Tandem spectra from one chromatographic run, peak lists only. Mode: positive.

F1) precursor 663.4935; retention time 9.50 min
strong (>30%): 663.4893 608.4294 607.4232 551.3602 495.2913 439.2302 327.0962
medium (5-30%): 660.4964 609.4315 552.3575 496.2999 440.2334 383.1624 251.0595

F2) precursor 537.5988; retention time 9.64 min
strong (>30%): 299.3412 282.3132
medium (5-30%): 537.6014 300.3479 283.3163 281.3339 83.0951
weak (<5%): 535.4510 521.5842 327.3686 282.8587 254.2705 199.1492 187.1505

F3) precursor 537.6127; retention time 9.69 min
strong (>30%): 537.6122 299.3460 283.3213 282.3177
medium (5-30%): 519.5899 517.5294 403.7715 311.3434 310.3548 284.3353 281.3289 203.2044
weak (<5%): 300.3594 285.2619

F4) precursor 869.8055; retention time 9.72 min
strong (>30%): 869.8052
weak (<5%): 867.8307 866.8499 865.8492 865.7188 593.3729 533.3540 515.3178 414.2518 284.3118 283.3057 258.1435 256.2740 125.1574

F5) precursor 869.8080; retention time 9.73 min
strong (>30%): 869.8055
weak (<5%): 867.8391 867.7218 866.8672 865.8403 694.2343 593.3749 533.3630 533.3257 459.2855 316.2153 309.3271 284.3153 283.3094

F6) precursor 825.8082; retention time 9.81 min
strong (>30%): 825.8099
weak (<5%): 823.8209 822.8694 821.8535 746.3790 744.1714 734.4415 569.5022 312.3564 303.2840 284.3266 283.3292 236.2820 95.1033

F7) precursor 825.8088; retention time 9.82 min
strong (>30%): 825.8110
weak (<5%): 823.8463 822.8728 821.8654 821.7360 618.2404 570.5302 569.5068 566.5797 528.7133 445.1879 284.3326 283.3202 245.2810

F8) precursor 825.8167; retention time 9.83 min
strong (>30%): 825.8134
weak (<5%): 822.8973 821.8561 781.3828 717.1059 548.6407 500.4742 311.3597 310.3474 284.3290 283.3271

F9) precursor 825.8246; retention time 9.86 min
strong (>30%): 825.8243
weak (<5%): 823.8470 822.8843 822.8300 821.8694 819.2785 811.0674 784.7778 747.5835 601.5463 422.0388 285.3329 284.3307 283.3283

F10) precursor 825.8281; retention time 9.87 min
strong (>30%): 825.8330
weak (<5%): 823.8451 823.7496 822.7571 821.8847 595.5982 569.5206 484.4094 434.3023 430.3481 284.3248 283.3305 247.3052 85.0483

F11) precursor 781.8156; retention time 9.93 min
strong (>30%): 781.8134
weak (<5%): 779.8472 777.8530 766.3894 525.5219 512.3344 497.4747 311.3733 286.3393 285.3442 284.3418 283.3346 255.2949 83.1080

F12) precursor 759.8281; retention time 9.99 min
strong (>30%): 283.3353
medium (5-30%): 311.3735 284.3382 255.2975
weak (<5%): 312.3771

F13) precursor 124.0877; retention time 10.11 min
strong (>30%): 124.0880
medium (5-30%): 123.0928
weak (<5%): 123.0560

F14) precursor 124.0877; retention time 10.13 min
strong (>30%): 124.0871
medium (5-30%): 83.0616
weak (<5%): 107.0587 97.0293

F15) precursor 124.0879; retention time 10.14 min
strong (>30%): 124.0886
medium (5-30%): 83.0583
weak (<5%): 115.9103 107.0621 82.0691

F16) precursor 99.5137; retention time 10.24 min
strong (>30%): 97.0105
medium (5-30%): 98.0084 89.9495 87.0054

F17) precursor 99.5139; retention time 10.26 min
strong (>30%): 97.0104
medium (5-30%): 98.0126 95.9963 92.9464 89.0024 88.0064 74.9393

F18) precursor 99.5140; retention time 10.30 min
strong (>30%): 97.0110 96.0108 87.0064
medium (5-30%): 98.0097 90.9496 88.0060
weak (<5%): 78.0007

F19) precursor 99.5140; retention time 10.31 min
strong (>30%): 97.0112 96.0108 87.0054
medium (5-30%): 90.9463 88.0052 77.9993
weak (<5%): 96.1305 92.9539

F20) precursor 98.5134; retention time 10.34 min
strong (>30%): 97.0101 96.0109 87.0053
medium (5-30%): 96.9035 95.0340 95.0144 92.9476 90.9456 88.9535 88.0247 88.0092 86.0088 78.0009

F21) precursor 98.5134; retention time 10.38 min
strong (>30%): 96.0114
medium (5-30%): 97.0131 95.0304 95.0107 87.0085 86.0085 78.0020

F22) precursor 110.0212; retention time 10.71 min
strong (>30%): 105.0154 96.0123
medium (5-30%): 106.0186 104.0164 99.9517 95.0133 87.1087 87.0047 86.0075 82.9970

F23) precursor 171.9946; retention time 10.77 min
strong (>30%): 148.9767
medium (5-30%): 162.0129 155.0607 150.9836 149.9642 148.0217 143.9989 132.0108 130.9668 130.0714 125.9639 112.9559 107.9538 84.9636

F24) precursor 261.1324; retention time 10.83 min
strong (>30%): 261.1319
medium (5-30%): 255.9133 241.9288 221.9649 218.8683 218.0110 214.9295 212.0615 211.0535 174.9720 171.9843 170.9293
weak (<5%): 254.9240 237.9715

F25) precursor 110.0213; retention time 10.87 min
strong (>30%): 96.0103 87.0059
medium (5-30%): 105.0133 97.0109 96.1241 86.0092
weak (<5%): 104.0172

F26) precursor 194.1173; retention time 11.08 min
strong (>30%): 194.1199
medium (5-30%): 178.9163 175.9810 174.9433 170.9768 170.9445 168.9574 135.0435 134.9718 128.9704 111.0815 107.9669 105.0684 91.0568

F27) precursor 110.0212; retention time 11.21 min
strong (>30%): 96.0114 87.0056
medium (5-30%): 105.0153 97.0148 86.0077 78.0012
weak (<5%): 104.0187 90.9504 86.9756

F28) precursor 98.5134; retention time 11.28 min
strong (>30%): 96.0102 87.0054
medium (5-30%): 98.5148
weak (<5%): 88.1735

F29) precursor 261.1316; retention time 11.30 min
strong (>30%): 261.1339
medium (5-30%): 237.0141 231.9007 219.9892 214.9239 191.1160 190.8693 151.9824
weak (<5%): 236.9519 179.9980 178.0791

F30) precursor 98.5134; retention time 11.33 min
strong (>30%): 96.0106 87.0055
medium (5-30%): 95.0109 87.0491 86.0091 78.0005

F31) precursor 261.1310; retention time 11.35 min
strong (>30%): 261.1328
medium (5-30%): 251.1508 237.9586 165.9745
weak (<5%): 244.1696 236.8770 229.1523 220.0376 216.9788 164.9865

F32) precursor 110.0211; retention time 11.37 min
strong (>30%): 96.0109 87.0049
medium (5-30%): 107.9521 99.1071 98.0213 95.0105 90.9484 86.0062

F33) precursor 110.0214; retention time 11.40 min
strong (>30%): 96.0096 87.0058
medium (5-30%): 95.0127
weak (<5%): 86.0077

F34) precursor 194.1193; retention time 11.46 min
strong (>30%): 194.1187
medium (5-30%): 170.9581 164.9829 137.0947 135.0423

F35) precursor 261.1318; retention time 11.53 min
strong (>30%): 261.1304
medium (5-30%): 259.0980 241.8846 214.8860 199.1324 163.1406

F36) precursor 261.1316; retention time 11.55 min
strong (>30%): 261.1321
medium (5-30%): 259.1546 232.1550 228.7940

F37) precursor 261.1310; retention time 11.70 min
strong (>30%): 261.1288
medium (5-30%): 223.9003 205.9012 110.8811 109.1021
weak (<5%): 244.1760

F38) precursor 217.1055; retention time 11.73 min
strong (>30%): 217.1059
medium (5-30%): 207.9629 198.1874 174.1837 151.9401 143.0211 140.1091 87.0440

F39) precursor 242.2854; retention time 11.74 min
strong (>30%): 242.2819
medium (5-30%): 226.2170 199.1504 160.9128

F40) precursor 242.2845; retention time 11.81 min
strong (>30%): 219.8822 175.1536 174.1398 166.1715 165.8634

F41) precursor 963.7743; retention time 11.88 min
strong (>30%): 311.2954 283.2645
medium (5-30%): 312.2983 284.2687

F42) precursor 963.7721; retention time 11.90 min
strong (>30%): 311.2953 283.2640
medium (5-30%): 312.2993 284.2682
weak (<5%): 313.3031

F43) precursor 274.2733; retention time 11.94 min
strong (>30%): 274.2760
medium (5-30%): 257.2662 256.2631 231.2509 90.0910 88.0753

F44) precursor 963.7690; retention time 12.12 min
strong (>30%): 311.2957 283.2647
medium (5-30%): 312.2986 284.2684
weak (<5%): 415.3451

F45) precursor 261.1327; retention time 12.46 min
strong (>30%): 261.1328
medium (5-30%): 259.1537 237.9392 226.8884 208.8871 200.8697 186.0926 177.1635 175.0376
weak (<5%): 254.8854 231.2566 211.8973 190.8749 77.0076

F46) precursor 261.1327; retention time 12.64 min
strong (>30%): 261.1317
medium (5-30%): 250.9283 244.0962 229.1518 228.8974 224.8728 206.8597 192.9851 180.9017 150.9808 141.9878 93.0615
weak (<5%): 259.1166

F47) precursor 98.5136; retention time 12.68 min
strong (>30%): 96.0119 87.0071
medium (5-30%): 95.0188 90.9511 86.0110 78.0015

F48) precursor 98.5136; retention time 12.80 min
strong (>30%): 96.0100
medium (5-30%): 97.0122 88.0055 87.0056 86.0107

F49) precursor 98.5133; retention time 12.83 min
strong (>30%): 96.0106 87.0061
medium (5-30%): 97.0116 93.9534 90.9502 88.0105 87.0505 86.0061 78.0012

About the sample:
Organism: Homo sapiens
Instrument: maXis
Run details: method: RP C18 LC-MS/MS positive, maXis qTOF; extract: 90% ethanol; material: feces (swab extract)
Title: AMG 500 antibiotics 09222016
